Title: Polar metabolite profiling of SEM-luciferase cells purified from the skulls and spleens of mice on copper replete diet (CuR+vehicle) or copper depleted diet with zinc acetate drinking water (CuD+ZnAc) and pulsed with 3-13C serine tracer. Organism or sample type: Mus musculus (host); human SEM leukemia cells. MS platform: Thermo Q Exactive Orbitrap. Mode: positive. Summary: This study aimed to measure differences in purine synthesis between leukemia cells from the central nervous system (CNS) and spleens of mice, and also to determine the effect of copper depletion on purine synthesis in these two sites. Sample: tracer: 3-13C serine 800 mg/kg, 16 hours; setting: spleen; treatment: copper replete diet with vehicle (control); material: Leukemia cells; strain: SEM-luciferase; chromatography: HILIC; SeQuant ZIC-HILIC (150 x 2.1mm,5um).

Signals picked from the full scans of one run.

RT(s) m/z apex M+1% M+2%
536 162.112 1.7e5 - -
536 209.042 1.7e5 - -
536 141.050 1.7e5 - -
536 461.180 1.5e5 - -
536 96.080 1.4e5 - -
536 460.052 1.3e5 - -
537 529.013 6.7e5 - -
537 477.052 4.3e5 - -
537 837.118 2.9e5 - -
537 170.092 2.1e5 - -
537 274.095 1.9e5 - -
537 703.038 1.4e5 - -
537 505.348 1.3e5 - -
538 530.021 9.1e5 - -
538 437.067 7.7e5 - -
538 505.008 7.0e5 - -
538 182.164 4.4e5 - -
538 401.129 3.7e5 - -
538 504.989 3.6e5 - -
538 380.149 3.4e5 - -
538 461.332 2.7e5 - -
538 570.094 2.2e5 - -
538 468.360 2.2e5 - -
538 340.972 2.0e5 - -
538 177.032 1.6e5 - -
538 850.041 1.6e5 - -
539 128.143 2.0e5 - -
539 237.191 1.9e5 - -
539 811.572 1.3e5 - -
541 542.991 6.0e5 - -
541 148.066 4.8e5 - -
541 376.007 4.5e5 - -
541 563.088 2.6e5 - -
541 157.169 2.5e5 - -
541 210.078 1.3e5 - -
542 454.093 6.7e5 - -
542 459.048 5.8e5 - -
542 148.053 4.2e5 - -
542 306.047 3.5e5 - -
542 548.999 3.2e5 - -
